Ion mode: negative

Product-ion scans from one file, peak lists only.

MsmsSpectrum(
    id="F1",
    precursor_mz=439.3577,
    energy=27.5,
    mz_values=[61.9883, 87.8863, 240.9726, 250.7866, 439.3577],
    intensity_values=[1, 1, 1, 1, 100]
)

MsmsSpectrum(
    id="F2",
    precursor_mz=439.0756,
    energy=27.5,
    mz_values=[78.9590, 96.9602, 96.9695],
    intensity_values=[21, 100, 44]
)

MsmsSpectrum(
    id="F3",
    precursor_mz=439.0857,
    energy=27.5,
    mz_values=[78.9590, 79.9573, 96.9601, 96.9696],
    intensity_values=[30, 2, 100, 65]
)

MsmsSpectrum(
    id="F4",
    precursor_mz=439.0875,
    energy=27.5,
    mz_values=[78.9590, 96.9601, 96.9696],
    intensity_values=[49, 54, 100]
)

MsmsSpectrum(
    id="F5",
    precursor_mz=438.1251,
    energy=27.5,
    mz_values=[61.9883, 78.9590, 96.9602, 96.9697],
    intensity_values=[100, 13, 28, 27]
)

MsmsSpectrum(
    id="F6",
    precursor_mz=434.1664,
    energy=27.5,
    mz_values=[59.0137, 61.9883, 87.0087],
    intensity_values=[2, 100, 4]
)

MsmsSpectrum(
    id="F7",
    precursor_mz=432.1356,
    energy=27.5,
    mz_values=[61.9883],
    intensity_values=[100]
)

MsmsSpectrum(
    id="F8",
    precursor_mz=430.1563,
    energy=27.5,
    mz_values=[61.9883],
    intensity_values=[100]
)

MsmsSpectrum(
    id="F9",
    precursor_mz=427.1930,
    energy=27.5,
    mz_values=[59.0138, 61.9883, 69.1902],
    intensity_values=[7, 100, 3]
)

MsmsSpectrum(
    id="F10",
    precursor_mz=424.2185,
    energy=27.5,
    mz_values=[59.0138, 61.9883],
    intensity_values=[100, 32]
)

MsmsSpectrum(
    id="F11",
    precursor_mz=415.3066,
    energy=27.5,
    mz_values=[59.0138],
    intensity_values=[100]
)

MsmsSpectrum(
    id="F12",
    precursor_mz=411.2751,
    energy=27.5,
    mz_values=[59.0138, 70.7127],
    intensity_values=[100, 2]
)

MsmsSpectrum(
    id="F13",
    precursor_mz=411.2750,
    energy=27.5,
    mz_values=[59.0138],
    intensity_values=[100]
)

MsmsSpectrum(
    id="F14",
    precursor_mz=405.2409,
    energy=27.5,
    mz_values=[57.0203, 59.0137, 61.9883, 161.8467],
    intensity_values=[25, 74, 100, 24]
)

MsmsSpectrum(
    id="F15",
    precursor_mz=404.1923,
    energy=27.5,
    mz_values=[61.9883],
    intensity_values=[100]
)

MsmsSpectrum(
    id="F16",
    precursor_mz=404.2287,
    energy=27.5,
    mz_values=[61.9883],
    intensity_values=[100]
)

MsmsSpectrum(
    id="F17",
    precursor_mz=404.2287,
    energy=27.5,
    mz_values=[59.0138, 61.9883],
    intensity_values=[4, 100]
)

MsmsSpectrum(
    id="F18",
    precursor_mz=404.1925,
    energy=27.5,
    mz_values=[61.9883],
    intensity_values=[100]
)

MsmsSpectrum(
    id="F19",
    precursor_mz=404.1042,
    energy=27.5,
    mz_values=[61.9883],
    intensity_values=[100]
)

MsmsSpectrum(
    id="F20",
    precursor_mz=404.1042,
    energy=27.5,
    mz_values=[61.9883],
    intensity_values=[100]
)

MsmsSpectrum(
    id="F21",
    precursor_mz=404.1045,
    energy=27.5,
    mz_values=[61.9883],
    intensity_values=[100]
)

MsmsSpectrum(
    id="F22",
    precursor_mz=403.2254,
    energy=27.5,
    mz_values=[59.0137, 61.9883, 184.0031, 398.8883],
    intensity_values=[23, 100, 14, 9]
)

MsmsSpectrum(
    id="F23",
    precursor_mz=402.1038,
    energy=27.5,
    mz_values=[61.9883],
    intensity_values=[100]
)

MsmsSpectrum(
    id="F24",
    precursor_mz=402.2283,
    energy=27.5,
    mz_values=[59.0137, 61.9883, 163.1127, 339.2321],
    intensity_values=[2, 100, 5, 6]
)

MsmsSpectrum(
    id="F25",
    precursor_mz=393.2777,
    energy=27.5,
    mz_values=[53.8095, 61.9883, 76.3980, 76.7124, 92.4625, 92.5462, 95.5039, 96.9600, 168.7751, 205.4959, 313.5019, 345.4391],
    intensity_values=[22, 37, 17, 17, 19, 19, 20, 100, 20, 21, 20, 21]
)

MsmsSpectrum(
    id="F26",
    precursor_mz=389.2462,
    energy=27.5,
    mz_values=[51.2287, 59.0136, 61.9883, 71.3067, 116.2198, 140.6452, 182.5753, 225.6337, 249.5130, 328.2480],
    intensity_values=[49, 85, 100, 54, 34, 35, 35, 34, 39, 42]
)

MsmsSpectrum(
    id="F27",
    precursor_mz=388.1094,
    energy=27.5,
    mz_values=[61.9883],
    intensity_values=[100]
)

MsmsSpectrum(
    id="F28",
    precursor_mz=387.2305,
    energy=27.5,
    mz_values=[58.2512, 61.9883, 69.2414, 69.2455, 83.2864, 196.1579, 203.3249, 216.6573, 256.3663, 286.6391, 324.5932],
    intensity_values=[13, 72, 100, 19, 12, 13, 13, 12, 16, 13, 16]
)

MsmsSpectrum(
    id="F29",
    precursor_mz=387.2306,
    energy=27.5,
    mz_values=[52.5402, 56.7022, 59.0137, 61.9884, 68.7647, 71.1111, 71.1144, 72.3545, 245.1043],
    intensity_values=[17, 19, 38, 100, 22, 27, 30, 24, 20]
)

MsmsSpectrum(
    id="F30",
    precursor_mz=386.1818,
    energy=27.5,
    mz_values=[61.9883],
    intensity_values=[100]
)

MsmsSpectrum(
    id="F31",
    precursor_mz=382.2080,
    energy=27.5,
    mz_values=[59.0138, 61.9883],
    intensity_values=[6, 100]
)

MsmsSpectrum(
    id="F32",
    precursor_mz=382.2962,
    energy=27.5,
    mz_values=[59.0138],
    intensity_values=[100]
)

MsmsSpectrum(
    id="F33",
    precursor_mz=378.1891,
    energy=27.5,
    mz_values=[61.9883, 378.1899],
    intensity_values=[100, 6]
)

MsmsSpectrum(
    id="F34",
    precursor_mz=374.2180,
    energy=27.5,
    mz_values=[59.0137, 61.9883, 69.1975, 69.2018],
    intensity_values=[5, 100, 5, 7]
)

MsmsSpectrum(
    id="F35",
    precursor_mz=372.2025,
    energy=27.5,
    mz_values=[61.9883],
    intensity_values=[100]
)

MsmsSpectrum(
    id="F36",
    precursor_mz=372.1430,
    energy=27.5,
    mz_values=[59.0137, 61.9883, 83.0137, 323.7644],
    intensity_values=[8, 100, 7, 3]
)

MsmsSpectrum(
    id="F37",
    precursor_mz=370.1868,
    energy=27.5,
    mz_values=[59.0138, 61.9883, 83.0139, 121.0295],
    intensity_values=[2, 100, 3, 8]
)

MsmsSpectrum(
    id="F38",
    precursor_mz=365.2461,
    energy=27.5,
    mz_values=[57.0143, 61.9882, 82.0846, 91.9824],
    intensity_values=[20, 100, 20, 21]
)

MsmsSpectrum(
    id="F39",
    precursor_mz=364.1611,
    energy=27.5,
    mz_values=[61.9883],
    intensity_values=[100]
)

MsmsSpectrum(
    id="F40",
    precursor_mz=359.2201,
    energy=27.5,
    mz_values=[59.0138, 277.2170, 278.2209, 359.2201],
    intensity_values=[23, 100, 11, 23]
)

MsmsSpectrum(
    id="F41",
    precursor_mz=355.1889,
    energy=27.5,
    mz_values=[77.0268, 85.0295, 191.0196, 209.0299],
    intensity_values=[19, 100, 22, 34]
)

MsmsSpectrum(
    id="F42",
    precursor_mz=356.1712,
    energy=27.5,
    mz_values=[61.9883],
    intensity_values=[100]
)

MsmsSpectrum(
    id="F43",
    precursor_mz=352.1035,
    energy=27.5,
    mz_values=[61.9883],
    intensity_values=[100]
)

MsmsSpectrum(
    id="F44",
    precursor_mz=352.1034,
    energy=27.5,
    mz_values=[61.9883],
    intensity_values=[100]
)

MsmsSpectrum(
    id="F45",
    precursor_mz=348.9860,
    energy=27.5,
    mz_values=[61.9883, 162.9845, 206.9744, 207.9755],
    intensity_values=[100, 2, 76, 7]
)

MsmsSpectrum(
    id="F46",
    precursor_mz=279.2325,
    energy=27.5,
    mz_values=[69.5156, 204.1526, 279.2326],
    intensity_values=[3, 1, 100]
)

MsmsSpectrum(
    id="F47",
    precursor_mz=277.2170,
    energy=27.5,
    mz_values=[70.0036, 259.2045, 277.2170],
    intensity_values=[2, 1, 100]
)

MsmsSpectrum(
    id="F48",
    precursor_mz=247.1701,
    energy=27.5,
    mz_values=[71.0137, 103.0400, 184.0016, 231.1390, 247.1701],
    intensity_values=[2, 1, 2, 1, 100]
)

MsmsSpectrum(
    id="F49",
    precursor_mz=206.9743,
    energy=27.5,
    mz_values=[61.9883, 206.9743],
    intensity_values=[100, 9]
)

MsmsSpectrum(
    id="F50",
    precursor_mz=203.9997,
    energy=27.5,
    mz_values=[59.0138, 61.9883],
    intensity_values=[5, 100]
)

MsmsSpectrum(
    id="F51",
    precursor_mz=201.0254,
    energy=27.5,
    mz_values=[59.0138, 157.0356, 201.0253],
    intensity_values=[100, 7, 17]
)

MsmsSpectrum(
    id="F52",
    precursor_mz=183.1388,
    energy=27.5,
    mz_values=[183.1389],
    intensity_values=[100]
)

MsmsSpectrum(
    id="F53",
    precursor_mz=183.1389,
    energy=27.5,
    mz_values=[183.1389],
    intensity_values=[100]
)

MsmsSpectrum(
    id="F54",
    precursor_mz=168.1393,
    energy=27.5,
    mz_values=[58.0297, 125.0244, 168.1392],
    intensity_values=[100, 14, 12]
)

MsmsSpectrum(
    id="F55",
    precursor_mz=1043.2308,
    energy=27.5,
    mz_values=[107.0139, 151.0037, 178.9987, 227.0347, 243.0298, 255.0298, 271.0246, 272.0296, 284.0325, 285.0400, 300.0274, 301.0348, 463.0878, 464.0912, 579.1351],
    intensity_values=[2, 7, 4, 4, 6, 22, 38, 3, 6, 2, 76, 29, 100, 6, 9]
)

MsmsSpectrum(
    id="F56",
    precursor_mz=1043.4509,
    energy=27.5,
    mz_values=[99.9258, 116.9285, 117.9286, 925.5153, 1025.4423],
    intensity_values=[20, 100, 2, 3, 5]
)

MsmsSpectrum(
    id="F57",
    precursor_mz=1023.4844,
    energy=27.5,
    mz_values=[79.9573, 96.9601, 925.5153],
    intensity_values=[7, 100, 4]
)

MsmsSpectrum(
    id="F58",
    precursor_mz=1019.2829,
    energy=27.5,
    mz_values=[87.0087, 122.0375, 130.9986, 147.0453, 254.0430, 255.0503, 284.0327, 299.0555, 351.1081, 352.1118],
    intensity_values=[100, 3, 58, 4, 94, 2, 5, 2, 58, 2]
)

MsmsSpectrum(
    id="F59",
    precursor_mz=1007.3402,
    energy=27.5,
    mz_values=[71.0137, 73.0294, 101.0244, 113.0245, 190.9984, 227.0347, 228.0427, 239.0348, 240.0425, 255.0297, 283.0250, 284.0324, 285.0360, 298.0481, 299.0558, 300.0594, 321.0765, 341.0664],
    intensity_values=[5, 5, 6, 2, 2, 4, 3, 3, 8, 5, 14, 89, 4, 17, 100, 5, 2, 29]
)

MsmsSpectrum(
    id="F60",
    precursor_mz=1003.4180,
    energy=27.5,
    mz_values=[110.0010, 136.9879, 139.0036, 155.0350, 165.9906, 181.0144, 200.0477, 213.0556, 299.0201, 314.0428, 324.0271, 325.1441, 339.0505, 343.1545, 709.1550, 971.3909, 972.3922, 1003.4185],
    intensity_values=[12, 5, 8, 6, 29, 10, 13, 7, 13, 19, 7, 19, 5, 5, 14, 100, 13, 8]
)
